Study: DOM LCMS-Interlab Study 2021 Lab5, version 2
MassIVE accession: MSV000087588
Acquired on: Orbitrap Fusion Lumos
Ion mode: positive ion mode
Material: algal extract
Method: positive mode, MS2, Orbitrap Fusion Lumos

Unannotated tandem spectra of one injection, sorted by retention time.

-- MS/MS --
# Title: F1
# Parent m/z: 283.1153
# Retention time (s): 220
#m/z | height %
283.1151 | 100
265.1418 | 13
223.1442 | 12
84.0805 | 10
265.1619 | 10
247.1521 | 9
99.0437 | 9
265.1911 | 9
95.0490 | 9
205.1335 | 9
139.1227 | 8
123.0802 | 7
135.0996 | 7
93.0696 | 7
247.1322 | 6
251.1393 | 6
109.0647 | 6
126.0912 | 6
81.0697 | 6
205.1230 | 6
134.0966 | 5
205.0858 | 5
135.0803 | 5
95.0852 | 5
125.0594 | 5
223.1329 | 5
189.0910 | 5
71.0489 | 5

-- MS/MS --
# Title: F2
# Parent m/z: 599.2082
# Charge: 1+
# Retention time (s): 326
#m/z | height %
599.2081 | 100
437.1571 | 8
278.1973 | 4
86.0960 | 4
440.4062 | 4
145.9177 | 4
146.0432 | 4
519.2264 | 4
76.0644 | 4
104.8848 | 3
86.0642 | 3
130.1071 | 3
118.0971 | 3
187.2327 | 3
255.7993 | 3
273.9912 | 3
183.9660 | 3
134.8634 | 3
104.0906 | 3

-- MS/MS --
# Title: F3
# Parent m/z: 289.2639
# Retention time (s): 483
#m/z | height %
289.2636 | 100
271.1689 | 15
119.0851 | 13
81.0695 | 12
133.1008 | 12
105.0696 | 11
161.0960 | 10
147.0802 | 9
135.0801 | 9
91.0539 | 9
159.1165 | 8
131.0853 | 8
149.0958 | 8
93.0696 | 8
145.1009 | 8
107.0852 | 8
159.0802 | 7
109.1009 | 7
121.1009 | 7
173.0958 | 7
69.0696 | 7
95.0852 | 7
187.1115 | 7
109.0646 | 7
67.0540 | 6
177.0907 | 6
147.1164 | 6
183.1161 | 6

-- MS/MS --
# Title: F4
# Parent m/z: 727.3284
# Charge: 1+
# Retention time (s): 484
#m/z | height %
691.3502 | 100
727.3271 | 70
529.2979 | 15

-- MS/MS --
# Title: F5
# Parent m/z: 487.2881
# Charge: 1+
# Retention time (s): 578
#m/z | height %
470.2907 | 100
89.0595 | 88
125.0957 | 75
109.1011 | 73
121.1010 | 72
81.0696 | 62
107.0853 | 57
123.1167 | 54
445.2315 | 54
149.0962 | 53
133.1009 | 52
470.3294 | 50
83.0853 | 46
147.1168 | 45
93.0696 | 45
95.0853 | 42
109.0649 | 39
149.1324 | 38
208.1337 | 38
470.2536 | 36
201.0912 | 35
173.1323 | 34
69.0696 | 33
165.1270 | 32
222.0753 | 32
193.1218 | 32
351.2153 | 32
137.0962 | 32

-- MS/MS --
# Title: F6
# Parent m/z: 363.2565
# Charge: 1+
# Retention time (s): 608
#m/z | height %
363.2514 | 100
95.0852 | 32
109.1009 | 30
81.0696 | 23
121.1009 | 23
69.0696 | 23
97.1008 | 20
107.0853 | 20
235.2052 | 19
217.1949 | 19
135.1166 | 18
133.1010 | 18
299.2579 | 17
83.0852 | 16
125.0958 | 16
119.0853 | 16
93.0695 | 16
73.0281 | 15
105.0002 | 14
175.1478 | 13
105.0696 | 13
123.1166 | 13
71.0853 | 12
137.0958 | 12
147.1167 | 12
109.0646 | 11
345.2420 | 11
67.0540 | 11

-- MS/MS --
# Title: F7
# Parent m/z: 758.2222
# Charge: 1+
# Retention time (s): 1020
#m/z | height %
299.0616 | 100
359.0285 | 56
503.1077 | 36
429.0884 | 32
415.0369 | 31
167.0553 | 30
239.0946 | 30
355.0698 | 26
758.2211 | 18
225.0424 | 18
281.0512 | 15
285.0093 | 14
221.0844 | 13
149.0447 | 12
344.9763 | 12
91.0571 | 12
341.0172 | 8
233.0264 | 7
574.3660 | 6
728.8591 | 6
295.1042 | 6
328.9749 | 6
344.2401 | 5
197.9666 | 5
122.1246 | 5
112.1341 | 4
